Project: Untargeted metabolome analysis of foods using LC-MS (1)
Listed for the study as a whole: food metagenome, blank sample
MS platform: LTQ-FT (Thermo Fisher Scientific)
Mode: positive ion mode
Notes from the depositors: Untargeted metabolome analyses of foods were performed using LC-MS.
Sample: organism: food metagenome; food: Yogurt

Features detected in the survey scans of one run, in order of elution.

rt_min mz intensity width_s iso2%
12.84 360.219 1.3e4 12 -
12.84 163.060 5.9e3 29 -
12.88 545.218 1.7e5 14 -
12.88 203.102 2.2e4 14 -
12.93 292.102 6.0e4 18 -
12.93 672.172 5.4e4 18 -
12.93 394.182 4.5e4 12 -
12.93 634.219 4.3e4 18 -
12.93 330.058 3.5e4 15 -
12.93 656.196 2.1e4 15 -
12.93 442.192 1.2e4 26 -
12.93 675.084 1.2e4 18 -
12.93 525.163 9.8e3 21 -
12.98 857.321 4.9e4 12 -
12.98 173.092 4.4e4 12 -
12.98 423.089 1.7e4 18 -
12.98 651.246 1.5e4 15 -
12.98 522.206 1.1e4 18 -
12.98 675.741 1.1e4 15 -
12.98 749.239 7.8e3 15 -
12.98 687.130 7.6e3 21 -
13.04 529.154 3.2e4 16 -
13.04 547.141 1.4e4 30 -
13.04 172.169 6.1e3 19 -
13.08 738.149 1.2e5 29 16
13.08 576.097 6.5e4 19 -
13.08 442.040 3.6e4 22 -
13.08 437.061 2.9e4 19 -
13.08 414.045 1.0e4 16 -
13.13 541.141 2.6e4 39 -
13.13 836.126 2.5e4 25 -
13.13 838.145 1.3e4 30 -
13.19 160.133 1.2e5 15 -
13.19 407.213 3.9e4 12 -
13.19 676.228 3.7e4 29 -
13.19 712.198 2.9e4 44 -
13.19 370.083 2.8e4 29 -
13.19 460.116 2.0e4 18 -
13.19 495.018 1.8e4 22 -
13.19 776.134 1.7e4 32 -
13.19 774.130 1.4e4 22 -
13.19 240.051 1.3e4 22 -
13.19 675.074 1.2e4 19 -
13.19 242.034 1.2e4 28 -
13.19 613.083 1.1e4 25 -
13.24 930.178 7.8e4 16 -
13.24 768.123 4.2e4 16 -
13.24 802.319 3.7e4 13 -
13.24 494.172 3.4e4 13 -
13.24 687.044 3.1e4 13 -
13.24 433.018 1.9e4 25 -
13.24 494.011 1.7e4 22 -
13.29 588.061 2.6e5 21 -
13.29 421.156 1.1e5 13 -
13.29 426.009 5.9e4 16 -
13.29 542.054 4.8e4 25 -
13.29 686.039 4.0e4 13 -
13.29 544.067 2.2e4 13 -
13.35 589.068 1.8e5 32 -
13.35 504.191 1.6e5 13 -
13.35 443.048 4.3e4 16 -
13.35 242.982 3.7e4 21 -
13.35 427.016 3.3e4 32 -
13.35 457.586 2.4e4 16 -
13.41 291.047 1.4e5 16 -
13.41 843.087 3.5e4 35 -
13.48 438.979 2.5e5 16 -
13.48 614.734 1.9e5 16 -
13.48 843.096 1.8e5 29 -
13.48 277.840 1.5e5 13 -
13.48 750.198 1.4e5 20 -
13.48 962.241 1.3e5 16 -
13.48 562.948 1.2e5 16 -
13.48 561.196 1.1e5 19 -
13.48 560.321 1.1e5 16 -
13.48 519.210 1.0e5 16 -
13.48 334.167 9.7e4 13 -
13.48 1120.613 9.4e4 19 -
13.48 481.136 7.7e4 15 -
13.48 562.069 7.3e4 20 -
13.48 967.415 7.3e4 16 -
13.48 748.640 7.2e4 22 -
13.48 342.862 5.7e4 19 -
13.48 483.722 4.3e4 25 -
13.48 535.954 2.4e4 20 -
13.55 230.990 1.5e5 16 -
13.55 964.826 6.3e4 22 -
13.55 517.715 5.5e4 26 -
13.55 329.006 4.5e4 29 -
13.55 677.011 3.5e4 24 -
13.55 839.154 3.4e4 25 -
13.55 518.836 3.1e4 22 -
13.55 249.206 1.3e4 62 -
13.62 437.708 1.1e5 20 -
13.62 520.273 1.1e5 20 -
13.62 520.940 4.8e4 13 -
13.62 780.905 4.2e4 22 -
13.62 780.086 3.2e4 29 -
13.68 608.765 3.0e4 42 -
13.68 504.229 2.9e4 21 -
